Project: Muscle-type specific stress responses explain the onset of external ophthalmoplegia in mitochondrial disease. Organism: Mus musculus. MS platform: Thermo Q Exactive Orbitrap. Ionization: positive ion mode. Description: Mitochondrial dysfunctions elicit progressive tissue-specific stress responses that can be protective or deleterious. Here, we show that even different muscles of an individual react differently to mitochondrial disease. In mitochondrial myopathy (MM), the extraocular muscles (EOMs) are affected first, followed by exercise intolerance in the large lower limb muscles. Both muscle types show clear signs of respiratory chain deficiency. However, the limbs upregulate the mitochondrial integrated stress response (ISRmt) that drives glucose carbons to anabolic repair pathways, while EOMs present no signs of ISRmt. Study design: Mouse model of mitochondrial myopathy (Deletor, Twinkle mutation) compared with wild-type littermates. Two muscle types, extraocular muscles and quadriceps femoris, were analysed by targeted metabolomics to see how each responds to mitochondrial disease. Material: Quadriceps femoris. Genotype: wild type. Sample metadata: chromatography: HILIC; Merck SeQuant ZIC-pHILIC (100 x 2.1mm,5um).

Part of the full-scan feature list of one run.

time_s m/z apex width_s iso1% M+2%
491 204.098 2.0e5 13 - -
491 207.098 2.0e5 14 - -
492 300.812 4.9e5 54 - -
492 229.145 4.8e5 16 - -
492 252.119 3.6e5 8 - -
492 277.095 2.8e5 70 - -
492 192.123 2.4e5 11 - -
492 248.124 2.3e5 25 - -
492 224.821 2.1e5 47 - -
492 280.150 1.9e5 8 - -
493 235.092 1.5e6 12 13 -
493 103.050 1.2e6 12 - -
493 378.133 7.8e5 14 17 -
493 311.004 6.7e5 9 - -
493 354.780 3.8e5 51 - -
493 330.202 3.5e5 21 - -
493 410.960 2.7e5 11 - -
493 227.043 2.5e5 12 - -
493 416.089 2.3e5 15 - -
493 229.139 2.0e5 15 - -
493 231.099 1.7e5 7 - -
493 257.074 1.5e5 11 - -
494 74.096 2.7e6 6 - -
494 216.123 3.7e5 13 - -
494 260.197 1.6e5 26 - -
496 400.767 1.4e5 15 - -
497 166.073 1.5e5 11 - -
498 215.139 1.0e6 9 - -
498 360.814 4.7e5 50 - -
498 460.770 3.9e5 46 - -
498 74.071 3.4e5 12 - -
498 178.865 2.1e5 6 - -
499 398.770 3.2e5 43 - -
499 146.081 2.8e5 7 - -
500 59.061 8.2e5 6 - -
500 315.166 2.1e5 10 - -
500 362.812 1.5e5 47 - -
501 213.098 1.9e6 30 9 -
501 203.139 1.5e5 14 - -
503 70.065 2.4e6 3 - -
503 293.063 4.9e5 9 - -
503 229.166 3.6e5 7 - -
503 134.118 3.5e5 16 - -
503 225.132 3.3e5 18 - -
503 246.004 1.9e5 9 - -
503 462.768 1.8e5 15 - -
504 285.096 2.9e5 15 - -
504 403.182 2.8e5 14 - -
504 156.102 2.8e5 10 - -
504 171.090 2.3e5 12 - -
504 286.176 1.6e5 42 - -
505 232.124 1.8e6 10 17 -
505 131.082 6.9e5 9 - -
505 185.092 5.7e5 10 - -
505 115.050 3.2e5 8 - -
505 622.726 2.5e5 42 - -
505 139.123 1.7e5 8 - -
506 133.061 5.5e5 16 - -
506 116.107 5.3e5 23 - -
506 212.103 5.1e5 8 - -
506 157.097 3.5e5 5 - -
506 164.074 2.2e5 10 - -
506 337.127 2.0e5 6 - -
506 193.090 1.8e5 16 - -
506 243.981 1.8e5 51 - -
506 187.108 1.7e5 16 - -
506 408.126 1.6e5 8 - -
506 174.896 1.6e5 16 - -
507 116.066 2.4e6 5 - -
507 176.867 1.0e6 29 - -
507 369.177 9.7e5 9 - -
507 285.156 8.4e5 10 - -
507 172.170 3.2e5 24 - -
507 552.655 2.3e5 9 - -
507 171.017 2.1e5 9 - -
508 116.066 2.3e6 10 - -
508 61.040 1.9e6 12 - -
508 90.055 7.9e5 20 - -
508 234.134 2.6e5 9 - -
510 241.129 1.2e6 14 15 -
510 231.170 1.1e6 10 - -
510 429.851 5.9e5 9 - -
510 327.158 5.2e5 10 - -
510 277.835 3.4e5 21 - -
510 287.135 2.3e5 17 - -
510 204.907 1.6e5 27 - -
511 180.872 2.2e6 79 - -
511 329.894 9.9e5 10 - -
511 238.876 8.4e5 41 - -
511 157.097 6.6e5 10 - -
511 385.861 4.3e5 9 - -
511 491.851 3.9e5 13 - -
511 786.163 2.5e5 8 - -
511 593.806 2.4e5 9 - -
511 431.849 2.3e5 8 - -
511 653.806 2.1e5 8 - -
511 68.050 1.3e5 14 - -
512 247.949 2.5e6 10 5 23
512 189.123 1.8e6 10 - -
512 291.939 1.4e6 10 - -
512 231.134 1.1e6 8 - -
512 176.883 1.0e6 27 - -
512 191.982 7.1e5 8 - -
512 391.895 6.3e5 8 - -
512 591.808 4.7e5 10 - -
512 467.807 2.2e5 8 - -
512 176.862 2.2e5 41 - -
512 616.654 2.1e5 22 - -
512 493.850 1.8e5 7 - -
512 387.859 1.5e5 6 - -
513 116.076 1.2e6 12 - -
513 176.868 1.1e6 23 - -
513 318.784 8.1e5 52 - -
513 116.077 7.4e5 8 - -
513 331.892 3.1e5 7 - -
513 529.807 2.9e5 9 - -
513 293.937 2.6e5 9 - -
513 508.666 2.3e5 7 - -
513 691.763 1.5e5 6 - -
513 279.833 1.3e5 24 - -
514 305.093 2.3e6 12 9 10
514 116.074 2.0e6 8 - -
514 61.040 1.6e6 5 - -
514 72.081 4.8e5 5 - -
514 208.064 3.9e5 10 - -
514 154.027 3.0e5 12 - -
514 116.204 2.8e5 12 - -
514 778.610 2.8e5 24 - -
514 150.113 2.5e5 9 - -
514 70.063 1.9e5 13 - -
515 177.879 1.7e6 57 - -
515 215.054 3.4e5 12 - -
515 134.081 3.1e5 15 - -
515 255.063 3.1e5 19 - -
515 642.697 2.5e5 28 - -
515 151.097 2.3e5 14 - -
515 246.020 1.6e5 6 - -
517 178.880 9.4e5 55 - -
517 380.784 6.4e5 20 - -
517 229.139 5.0e5 8 - -
517 198.089 3.2e5 14 - -
517 227.079 3.1e5 8 - -
517 180.878 2.5e5 28 - -
517 342.828 1.6e5 26 - -
517 677.658 1.6e5 8 - -
518 298.116 4.8e5 8 - -
518 267.110 1.7e5 12 - -
519 230.152 1.3e6 10 - -
519 540.743 1.2e6 40 - -
519 260.160 1.2e6 10 13 -
519 142.086 3.4e5 12 - -
519 639.703 2.9e5 29 - -
519 243.980 2.2e5 12 - -
519 415.747 1.7e5 23 - -
519 196.170 1.4e5 7 - -
520 190.144 1.8e6 10 12 -
520 372.752 1.6e6 41 - -
520 243.109 4.6e5 12 - -
520 57.288 2.6e5 10 - -
520 680.652 2.2e5 28 - -
520 144.102 1.5e5 8 - -
520 379.789 1.4e5 10 - -
521 70.065 2.6e6 6 - -
521 416.742 1.8e6 38 - -
521 146.081 1.3e6 10 - -
521 440.786 1.2e6 41 - -
521 738.656 7.5e5 30 - -
521 72.081 6.5e5 10 - -
521 176.865 5.6e5 35 - -
521 322.055 5.1e5 9 - -
521 284.099 3.8e5 9 - -
521 418.740 3.1e5 29 - -
521 588.110 2.7e5 8 - -
521 152.057 2.3e5 6 - -
521 284.135 2.2e5 15 - -
521 714.610 1.6e5 13 - -
521 626.065 1.5e5 5 - -
522 176.883 9.8e5 8 - -
522 222.113 6.6e5 68 - -
522 58.065 5.1e5 8 - -
522 220.191 4.1e5 14 - -
522 219.134 3.0e5 8 - -
522 178.090 2.5e5 7 - -
522 176.940 2.1e5 19 - -
522 479.745 1.6e5 13 - -
522 742.652 1.6e5 14 - -
524 231.038 2.9e5 8 - -
524 114.091 1.7e5 12 - -
525 148.097 1.7e6 10 - -
525 313.151 1.1e6 8 - -
525 247.165 4.9e5 7 - -
525 123.044 4.8e5 8 - -
525 552.655 3.5e5 9 - -
525 183.078 1.7e5 5 - -
526 257.993 2.3e6 12 - -
526 161.092 2.1e6 7 - -
526 495.861 1.2e6 10 - -
526 343.234 1.2e6 8 26 -
526 59.061 1.1e6 27 - -
526 395.905 1.0e6 12 - -
526 255.145 9.0e5 7 - -
526 203.223 6.6e5 19 - -
526 172.121 6.0e5 7 - -
526 351.915 4.9e5 7 - -
526 614.655 4.5e5 20 - -
526 147.044 4.4e5 8 - -
526 75.100 3.3e5 5 - -
526 119.049 3.2e5 8 - -
526 128.076 3.0e5 6 - -
526 559.860 2.8e5 5 - -
527 576.700 1.6e6 41 - -
527 457.905 1.6e6 9 - -
527 557.862 7.9e5 9 - -
527 81.988 4.9e5 7 - -
527 259.991 3.4e5 7 - -
528 166.053 1.2e6 7 - -
528 357.949 8.3e5 9 - -
529 676.656 1.3e6 27 - -
529 514.700 1.1e6 40 - -
529 452.699 7.0e5 41 - -
529 280.828 5.6e5 12 - -
531 640.699 1.7e6 34 - -
531 162.332 1.5e6 13 - -
531 236.838 6.7e5 31 - -
532 161.891 1.1e6 13 - -
532 678.655 8.4e5 14 - -
532 85.028 5.4e5 8 - -
533 160.186 2.7e6 9 - -
533 60.081 2.6e6 8 - -
533 161.894 1.3e6 9 - -
533 160.148 1.3e6 9 - -
533 101.060 7.8e5 17 - -
533 315.791 6.0e5 40 - -
533 140.918 5.6e5 43 - -
534 178.951 1.6e6 10 - -
534 321.238 1.3e6 6 - -
534 160.112 1.3e6 12 - -
534 323.218 1.0e6 6 - -
534 159.917 9.6e5 12 - -
535 340.830 1.2e6 46 - -
535 198.089 7.4e5 9 - -
536 60.081 2.9e6 5 - -
536 55.054 2.7e6 8 - -
536 162.099 2.2e6 13 - -
536 160.349 1.1e6 12 - -
536 102.091 7.2e5 16 - -
536 103.039 6.0e5 9 - -
538 165.120 1.1e6 6 - -
539 87.044 6.1e5 10 - -
540 162.133 1.1e6 7 - -
540 254.803 7.2e5 21 - -
541 279.145 2.9e6 12 - -
541 450.720 1.9e6 23 - -
541 162.059 1.7e6 13 - -
541 160.081 1.3e6 6 - -
541 428.692 5.8e5 16 - -
541 122.081 5.4e5 7 - -
541 650.633 5.2e5 7 - -
541 712.631 4.3e5 8 - -
542 308.772 1.8e6 23 - -
542 452.718 1.7e6 15 - -
542 312.808 1.2e6 21 - -
542 412.765 1.1e6 21 - -
542 512.721 9.5e5 21 - -
542 550.677 7.5e5 10 - -
542 414.762 7.0e5 21 - -
542 454.716 4.1e5 16 - -
542 130.086 3.3e5 19 - -
543 388.720 2.0e6 23 - -
543 132.102 1.9e6 10 - -
543 352.762 1.8e6 24 - -
543 390.718 1.5e6 24 - -
543 348.134 1.2e6 15 - -
543 251.020 7.6e5 8 - -
543 552.674 6.8e5 12 - -
543 354.759 5.6e5 20 - -
543 261.037 5.3e5 6 - -
543 240.108 5.0e5 6 - -
543 116.107 4.3e5 5 - -
543 291.191 3.8e5 7 - -
543 488.676 3.5e5 15 - -
543 380.784 2.7e5 5 - -
544 213.064 2.4e6 9 - -
544 61.040 1.8e6 29 - -
544 116.071 1.1e6 21 - -
544 144.102 1.1e6 7 - -
544 100.076 8.0e5 20 - -
544 97.040 6.2e5 8 - -
544 219.027 5.0e5 9 - -
544 74.060 3.7e5 5 - -
544 69.045 3.3e5 20 - -
546 588.651 6.0e5 15 - -
546 276.048 4.0e5 10 - -
546 132.077 4.0e5 17 - -
546 322.970 2.8e5 8 - -
546 812.588 1.8e5 12 - -
547 203.223 6.1e5 20 - -
547 204.123 5.0e5 10 - -
547 524.653 3.6e5 14 - -
547 344.091 3.5e5 8 - -
547 476.600 3.0e5 12 - -
547 214.850 2.2e5 13 - -
547 289.141 2.2e5 5 - -
547 686.609 2.0e5 8 - -
547 313.151 2.0e5 6 - -
548 170.860 2.7e6 20 - -
548 324.740 2.3e6 16 - -
548 318.725 2.1e6 13 - -
548 426.694 1.0e6 17 - -
548 341.146 7.0e5 8 - -
548 136.062 3.1e5 14 - -
548 142.083 3.1e5 7 - -
548 502.624 2.9e5 12 - -
548 404.665 2.7e5 13 - -
548 534.606 2.6e5 10 - -
548 434.649 1.9e5 10 - -
548 163.133 1.7e5 13 - -
548 192.821 1.5e5 8 - -
548 347.183 1.5e5 12 - -
548 209.154 1.4e5 9 - -
549 104.071 2.9e6 10 - -
549 171.113 2.6e6 20 - -
549 224.128 2.4e6 23 16 -
549 400.670 1.5e6 12 - -
549 282.156 1.2e6 12 16 -
549 246.790 1.2e6 16 - -
549 424.697 1.0e6 17 - -
549 402.668 8.9e5 14 - -
549 386.740 6.0e5 15 - -
549 488.694 5.2e5 16 - -
549 474.603 4.0e5 10 - -
549 500.627 3.6e5 13 - -
549 202.180 3.3e5 15 - -
549 364.712 3.1e5 8 - -
549 564.625 3.1e5 12 - -
549 312.167 2.8e5 17 - -
549 277.095 2.8e5 15 - -
549 438.644 2.7e5 8 - -
549 456.636 2.4e5 10 - -
549 423.085 2.3e5 10 - -
549 396.652 2.2e5 9 - -
549 598.585 1.7e5 8 - -
549 173.092 1.4e5 6 - -
549 514.575 1.3e5 7 - -
549 540.598 1.3e5 6 - -
550 260.761 2.6e6 10 - -
550 326.738 2.4e6 16 - -
550 336.691 2.4e6 9 - -
550 338.688 1.7e6 9 - -
550 334.693 1.5e6 9 - -
550 320.722 1.2e6 12 - -
550 190.823 9.1e5 12 - -
550 410.623 8.9e5 7 - -
550 328.735 8.9e5 17 - -
550 392.657 7.5e5 9 - -
550 412.621 7.2e5 7 - -
550 288.782 6.6e5 14 - -
550 362.714 5.5e5 12 - -
550 390.660 4.6e5 10 - -
550 462.670 4.6e5 13 - -
550 526.650 4.1e5 14 - -
550 408.626 4.1e5 7 - -
550 486.553 4.0e5 7 - -
550 360.717 3.9e5 10 - -
550 436.647 3.9e5 9 - -
550 560.630 3.3e5 13 - -
550 414.618 3.2e5 8 - -
550 538.601 3.2e5 8 - -
550 464.650 3.2e5 15 - -
550 322.720 3.1e5 10 - -
550 600.583 3.1e5 10 - -
550 472.606 2.9e5 9 - -
550 390.736 2.7e5 13 - -
550 488.551 2.7e5 8 - -
550 510.580 2.6e5 8 - -
550 271.080 2.4e5 10 - -
550 290.780 2.3e5 10 - -
550 574.559 2.3e5 7 - -
550 558.488 1.9e5 8 - -
550 560.485 1.9e5 7 - -
550 482.558 1.7e5 6 - -
550 342.683 1.7e5 7 - -
550 468.587 1.6e5 8 - -
550 203.139 1.4e5 12 - -
550 193.082 1.4e5 7 - -
550 508.583 1.4e5 6 - -
551 316.727 1.7e6 13 - -
551 116.891 1.6e6 14 - -
551 264.756 1.5e6 10 - -
551 59.061 1.2e6 13 - -
551 380.707 9.8e5 19 - -
551 286.785 7.1e5 16 - -
551 394.655 6.3e5 9 - -
551 340.685 6.3e5 9 - -
551 562.627 5.6e5 12 - -
551 484.556 5.1e5 7 - -
551 148.097 4.9e5 9 - -
551 266.753 3.7e5 9 - -
551 72.081 3.5e5 12 - -
551 536.603 3.4e5 10 - -
